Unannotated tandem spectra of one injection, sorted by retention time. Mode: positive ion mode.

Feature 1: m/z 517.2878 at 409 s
m/z:62.0318, height:55; m/z:73.9400, height:57; m/z:75.8799, height:66; m/z:97.1019, height:57; m/z:125.8877, height:57; m/z:147.9961, height:63; m/z:176.9920, height:436; m/z:184.0814, height:61; m/z:195.0028, height:131; m/z:251.0299, height:423; m/z:517.2831, height:1000

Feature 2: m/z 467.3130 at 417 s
m/z:94.9123, height:16; m/z:309.9094, height:15; m/z:317.2455, height:62; m/z:436.2081, height:16; m/z:467.3135, height:1000

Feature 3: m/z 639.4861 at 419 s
m/z:112.0161, height:79; m/z:132.0828, height:58; m/z:203.0517, height:62; m/z:270.1221, height:58; m/z:270.8604, height:67; m/z:305.8875, height:60; m/z:321.2103, height:392; m/z:339.2211, height:1000; m/z:355.2475, height:240; m/z:357.2321, height:669; m/z:541.0880, height:64; m/z:639.4841, height:392

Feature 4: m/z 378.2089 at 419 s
m/z:75.0868, height:55; m/z:196.8817, height:41; m/z:311.7639, height:42; m/z:335.1676, height:419; m/z:337.1826, height:1000; m/z:338.1855, height:65; m/z:355.1928, height:547

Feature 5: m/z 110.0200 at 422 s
m/z:67.0546, height:155; m/z:77.9990, height:172; m/z:81.0701, height:45; m/z:87.0041, height:1000; m/z:88.0042, height:50; m/z:96.0093, height:72

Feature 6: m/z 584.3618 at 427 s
m/z:84.9599, height:57; m/z:543.3350, height:233; m/z:561.3469, height:1000; m/z:562.3456, height:68; m/z:579.3557, height:114

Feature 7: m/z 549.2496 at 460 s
m/z:50.0136, height:21; m/z:94.9168, height:24; m/z:109.8731, height:27; m/z:145.8442, height:28; m/z:225.0097, height:25; m/z:232.1943, height:26; m/z:421.2370, height:60; m/z:433.2027, height:47; m/z:493.2627, height:35; m/z:521.2527, height:149; m/z:549.2495, height:1000

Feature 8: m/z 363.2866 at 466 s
m/z:56.0272, height:59; m/z:66.9760, height:60; m/z:81.0007, height:72; m/z:260.1584, height:77; m/z:290.7080, height:93; m/z:299.1914, height:159; m/z:301.9612, height:76; m/z:307.1651, height:77; m/z:317.2023, height:262; m/z:343.3036, height:94; m/z:363.2867, height:1000

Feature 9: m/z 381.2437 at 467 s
m/z:53.9690, height:42; m/z:60.9234, height:55; m/z:174.9901, height:55; m/z:177.0047, height:54; m/z:189.0051, height:114; m/z:201.1526, height:53; m/z:316.1658, height:60; m/z:317.1634, height:105; m/z:381.2436, height:1000

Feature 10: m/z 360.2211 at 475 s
m/z:56.9654, height:40; m/z:319.1943, height:1000; m/z:320.1981, height:119; m/z:337.2048, height:985; m/z:342.7592, height:40; m/z:360.2196, height:48

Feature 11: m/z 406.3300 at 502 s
m/z:201.1633, height:88; m/z:360.3237, height:1000; m/z:361.3294, height:137; m/z:406.3291, height:955

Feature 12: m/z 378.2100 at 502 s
m/z:333.1510, height:153; m/z:335.1668, height:545; m/z:336.1704, height:44; m/z:337.1822, height:1000; m/z:353.1785, height:54; m/z:355.1929, height:800; m/z:378.2108, height:40

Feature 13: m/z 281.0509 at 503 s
m/z:73.0471, height:884; m/z:90.0470, height:526; m/z:95.0852, height:503; m/z:99.0850, height:451; m/z:156.8020, height:483; m/z:262.1865, height:676; m/z:266.9990, height:763; m/z:281.0500, height:1000

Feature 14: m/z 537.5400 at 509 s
m/z:164.0474, height:64; m/z:182.0440, height:52; m/z:281.2943, height:247; m/z:282.2780, height:1000; m/z:283.2801, height:71; m/z:299.3048, height:123; m/z:527.2588, height:63

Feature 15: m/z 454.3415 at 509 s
m/z:52.9798, height:21; m/z:63.0963, height:25; m/z:85.0173, height:23; m/z:100.8558, height:24; m/z:172.0493, height:117; m/z:305.2809, height:96; m/z:325.3505, height:32; m/z:359.2932, height:34; m/z:391.7043, height:26; m/z:401.2901, height:29; m/z:454.3420, height:1000

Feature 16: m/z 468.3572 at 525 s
m/z:73.9506, height:10; m/z:75.9968, height:8; m/z:153.8579, height:10; m/z:170.8213, height:9; m/z:186.0651, height:111; m/z:305.2816, height:93; m/z:407.1601, height:10; m/z:468.3571, height:1000

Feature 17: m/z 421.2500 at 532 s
m/z:335.1683, height:207; m/z:337.1815, height:238; m/z:339.1981, height:262; m/z:355.1932, height:178; m/z:357.2090, height:1000; m/z:358.2120, height:85; m/z:375.2197, height:245

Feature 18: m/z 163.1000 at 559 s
m/z:72.9374, height:255; m/z:90.9478, height:150; m/z:113.9637, height:1000; m/z:122.0712, height:55; m/z:131.9742, height:370; m/z:163.0979, height:466

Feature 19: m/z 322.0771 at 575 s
m/z:281.0505, height:125; m/z:283.0299, height:145; m/z:299.0615, height:1000; m/z:300.0626, height:66

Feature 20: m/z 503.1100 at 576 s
m/z:73.0471, height:137; m/z:91.0574, height:213; m/z:149.0447, height:177; m/z:167.0555, height:546; m/z:239.0942, height:50; m/z:281.0510, height:133; m/z:283.0315, height:102; m/z:299.0612, height:1000; m/z:300.0629, height:112; m/z:344.9751, height:180; m/z:415.0363, height:49

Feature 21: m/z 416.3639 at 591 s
m/z:122.0716, height:41; m/z:150.0675, height:158; m/z:151.0752, height:1000; m/z:152.0817, height:47; m/z:177.0913, height:79; m/z:191.1064, height:327; m/z:416.3648, height:512

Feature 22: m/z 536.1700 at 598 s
m/z:73.0471, height:147; m/z:91.0574, height:242; m/z:149.0449, height:164; m/z:167.0554, height:455; m/z:221.0851, height:48; m/z:223.0640, height:56; m/z:225.0429, height:60; m/z:239.0949, height:99; m/z:281.0499, height:138; m/z:283.0309, height:45; m/z:299.0614, height:1000; m/z:300.0614, height:112; m/z:344.9769, height:138; m/z:359.0281, height:105; m/z:415.0365, height:108; m/z:503.1081, height:41

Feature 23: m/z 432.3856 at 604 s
m/z:164.0830, height:479; m/z:165.0910, height:1000; m/z:166.0946, height:594; m/z:167.0967, height:138; m/z:205.1223, height:42; m/z:206.1263, height:53; m/z:432.3872, height:173

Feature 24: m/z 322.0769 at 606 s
m/z:281.0507, height:120; m/z:283.0305, height:96; m/z:299.0610, height:1000; m/z:300.0621, height:112

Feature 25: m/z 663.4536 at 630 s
m/z:57.0703, height:321; m/z:188.1273, height:76; m/z:327.0769, height:284; m/z:339.4111, height:79; m/z:383.1384, height:487; m/z:439.2026, height:876; m/z:452.3678, height:80; m/z:495.2664, height:1000; m/z:551.3289, height:455; m/z:607.3918, height:114

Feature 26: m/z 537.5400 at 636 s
m/z:69.8849, height:62; m/z:95.1169, height:61; m/z:281.2946, height:281; m/z:282.2793, height:1000; m/z:290.7364, height:86; m/z:299.3054, height:125; m/z:504.0748, height:77; m/z:534.0576, height:76

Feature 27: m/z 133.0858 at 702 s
m/z:64.9279, height:62; m/z:89.0021, height:317; m/z:89.0597, height:1000; m/z:91.0543, height:46; m/z:98.0075, height:207; m/z:105.0698, height:49; m/z:123.9649, height:43

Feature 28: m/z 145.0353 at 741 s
m/z:62.9295, height:73; m/z:84.9599, height:276; m/z:97.0079, height:78; m/z:102.9703, height:49; m/z:121.9662, height:363; m/z:122.0193, height:1000

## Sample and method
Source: Mus musculus
Mass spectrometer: Q Exactive
Time: post stress
Sleep: ad libitum
Extract: methanol-water (1:1)
Latitude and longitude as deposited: 42.06 N, 87.67 W
Strain: C57BL/6N
Material: stool
Treatment: BBS (control)
Method: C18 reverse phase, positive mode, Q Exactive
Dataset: ONR Primary - Stool
